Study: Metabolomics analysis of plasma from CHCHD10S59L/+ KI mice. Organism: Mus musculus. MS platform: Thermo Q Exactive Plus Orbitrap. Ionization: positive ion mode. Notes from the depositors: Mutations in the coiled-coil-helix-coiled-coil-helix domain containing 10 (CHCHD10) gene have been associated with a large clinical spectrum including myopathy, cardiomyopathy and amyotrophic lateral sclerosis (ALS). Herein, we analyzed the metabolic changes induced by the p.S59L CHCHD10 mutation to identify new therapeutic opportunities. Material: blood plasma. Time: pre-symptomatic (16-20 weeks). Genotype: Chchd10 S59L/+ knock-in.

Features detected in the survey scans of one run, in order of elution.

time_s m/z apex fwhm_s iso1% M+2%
614 61.041 5.8e5 7 - -
614 279.171 8.8e5 3 21 -
614 191.103 3.4e5 4 - -
614 130.050 2.9e5 1 - -
615 174.113 5.2e5 4 - -
615 664.384 8.2e5 2 34 10
616 152.071 1.1e6 4 12 -
617 74.061 4.7e5 22 - -
617 512.336 2.1e6 4 27 6
617 173.129 2.7e5 4 - -
618 176.128 1.0e6 4 8 -
618 86.061 5.8e5 4 - -
618 70.066 3.9e5 16 - -
618 568.326 7.9e5 6 30 7
619 130.050 2.8e5 2 - -
619 74.097 9.1e5 477 6 -
619 187.108 7.9e5 3 - -
620 189.124 1.3e6 4 11 -
620 267.664 9.4e5 4 31 -
620 144.057 4.1e5 1 - -
620 141.066 1.3e6 4 9 -
620 61.041 5.5e5 3 - -
620 556.302 3.4e5 5 34 -
620 203.140 3.2e5 5 - -
621 74.061 5.1e5 29 - -
621 130.050 4.0e5 4 - -
621 86.061 6.2e5 5 - -
622 287.197 2.3e6 3 15 -
622 145.099 1.2e6 4 - -
622 182.058 6.0e5 5 - -
622 267.134 4.7e5 3 15 -
622 58.066 4.7e5 2 - -
622 678.400 4.4e5 3 51 -
622 130.159 3.5e5 53 - -
622 114.092 6.2e5 13 - -
622 61.041 6.0e5 1 - -
622 166.084 4.6e5 4 - -
622 202.155 3.7e5 3 - -
622 84.081 5.8e5 5 - -
623 518.325 8.0e5 3 30 -
623 259.666 5.6e5 3 - -
623 129.066 1.5e6 4 - -
623 547.386 1.2e6 4 34 9
623 106.087 1.7e6 45 - -
623 576.331 3.1e5 13 - -
624 104.108 1.5e6 38 - -
624 132.077 1.0e6 5 - -
624 204.124 2.8e5 5 - -
624 61.041 5.3e5 1 - -
625 511.324 4.3e5 9 - -
625 198.088 1.8e6 3 9 -
627 588.271 5.8e5 3 29 9
627 572.297 6.7e5 3 30 -
627 538.353 5.6e5 8 38 -
628 510.320 1.5e6 9 - -
629 61.041 5.6e5 21 - -
630 533.371 7.6e5 3 32 6
630 191.103 2.1e6 3 7 -
630 152.071 5.5e5 4 13 -
630 102.056 5.4e5 5 - -
630 566.310 3.0e5 6 37 -
631 112.076 8.2e5 30 - -
631 144.066 9.9e5 1 - -
631 72.045 6.7e5 4 - -
631 183.074 3.5e5 3 - -
631 133.097 3.2e5 4 - -
631 564.295 2.9e5 3 28 -
632 650.368 1.0e6 3 37 8
632 219.098 3.8e5 3 10 -
632 144.066 9.1e5 4 - -
634 590.310 1.1e6 4 32 -
634 306.155 3.6e5 3 17 -
634 130.050 2.7e5 4 - -
635 508.304 3.5e5 6 - -
636 102.092 3.8e5 8 - -
639 548.300 5.1e5 4 29 -
639 512.336 4.3e5 5 28 -
640 130.050 9.1e5 11 - -
641 114.092 5.2e5 29 - -
641 102.056 8.4e5 5 5 -
641 195.074 4.3e5 3 - -
641 132.077 1.1e6 5 - -
641 144.066 9.5e5 9 - -
642 170.118 3.4e5 17 - -
642 204.124 2.8e5 5 - -
642 590.310 9.7e5 4 30 -
642 201.124 3.6e5 4 8 -
643 138.055 1.6e6 5 - -
643 166.087 1.4e6 5 11 -
644 566.310 6.6e5 4 27 -
644 176.111 5.3e5 16 - -
644 147.113 2.9e5 17 - -
644 179.005 2.7e5 4 - -
645 114.055 3.4e5 11 - -
645 576.331 2.8e5 6 34 -
645 304.125 8.3e5 4 44 -
645 102.092 3.8e5 8 - -
645 590.287 4.4e5 3 29 11
645 619.446 4.0e5 2 32 -
646 198.085 2.1e6 3 6 -
646 214.059 2.0e6 3 7 8
646 113.071 1.1e6 4 6 -
646 524.826 8.8e5 4 - -
646 70.066 8.4e5 8 - -
646 574.313 4.4e5 4 32 -
646 143.082 2.3e6 4 7 -
646 187.144 1.2e6 4 - -
646 525.328 5.4e5 3 - -
649 130.050 3.9e5 4 - -
650 694.431 4.0e5 4 36 9
650 523.818 3.1e5 4 66 -
650 86.061 1.1e6 17 - -
653 178.087 3.9e5 5 - -
654 524.826 6.8e5 5 71 -
655 112.076 5.4e5 13 - -
655 229.119 7.8e5 5 13 -
655 185.129 5.9e5 5 11 -
659 114.092 5.2e5 2 - -
659 550.315 4.3e5 5 30 -
659 61.041 6.0e5 13 - -
659 455.140 6.6e5 3 22 -
659 680.416 3.2e5 3 39 -
659 566.310 6.4e5 8 - -
659 262.140 5.6e5 7 - -
659 258.145 3.8e5 4 - -
659 556.399 3.2e5 2 31 -
660 219.086 8.0e5 5 11 -
660 279.171 3.4e5 4 - -
660 229.155 6.8e5 48 - -
660 132.077 5.9e5 4 - -
660 61.041 5.1e5 1 - -
660 75.027 3.3e5 5 - -
660 143.082 2.0e6 5 8 -
660 199.072 1.2e6 5 10 -
660 433.158 7.2e5 4 - -
660 600.041 3.0e5 5 26 15
661 102.056 2.2e6 6 7 -
661 61.041 5.7e5 1 - -
661 86.061 5.6e5 2 - -
661 149.027 1.7e6 5 6 5
661 145.097 7.3e5 6 - -
661 74.024 6.0e5 5 - -
661 74.061 5.8e5 51 - -
661 60.045 4.2e5 64 - -
661 218.080 7.2e5 5 - -
661 112.076 5.9e5 10 - -
661 72.082 4.6e5 60 - -
661 114.055 3.4e5 47 - -
662 144.066 1.1e6 18 - -
662 102.092 4.4e5 210 - -
662 61.041 6.2e5 1 - -
662 114.092 5.3e5 4 - -
662 150.128 2.7e5 451 - -
662 113.964 3.1e5 16 - -
663 498.357 3.7e5 3 31 -
663 564.294 4.0e5 6 - -
663 144.066 1.1e6 21 - -
663 235.093 4.9e5 9 - -
663 61.041 6.1e5 59 - -
664 692.019 7.4e5 7 26 -
664 86.061 6.3e5 2 - -
664 182.986 6.1e5 20 - -
664 344.015 2.1e6 10 - -
664 159.077 8.4e5 4 7 -
664 708.040 5.6e5 8 36 -
665 300.025 3.0e5 9 - -
665 691.014 1.6e6 8 - -
666 141.959 3.3e5 18 - -
666 144.982 4.2e5 12 - -
669 568.326 6.7e5 4 33 -
669 592.326 3.9e5 15 33 -
669 381.987 3.1e5 24 - -
670 112.076 5.5e5 6 - -
670 652.384 3.9e5 3 36 -
670 384.216 6.8e5 3 20 -
671 590.310 5.0e5 14 36 -
673 119.090 5.6e5 75 - -
673 383.966 5.0e5 50 - -
673 190.108 3.0e5 4 - -
674 86.061 6.1e5 67 7 -
675 511.818 2.9e5 5 58 -
677 282.280 1.4e6 1 - -
677 296.259 5.6e5 1 - -
677 283.141 4.6e5 4 12 -
677 280.264 3.1e5 1 - -
677 244.166 3.6e5 5 12 -
679 568.326 6.2e5 5 32 -
679 309.193 2.1e6 5 17 2
680 282.280 1.8e6 1 - -
680 296.259 1.5e6 1 23 -
680 280.264 6.6e5 1 - -
680 530.349 5.4e5 1 - -
680 341.317 4.7e5 1 - -
680 298.275 4.0e5 1 - -
680 256.264 3.3e5 1 - -
680 343.333 3.3e5 1 - -
680 485.291 3.3e5 2 - -
680 518.844 3.4e5 4 65 -
680 515.802 3.1e5 4 58 -
682 480.237 8.1e5 3 26 -
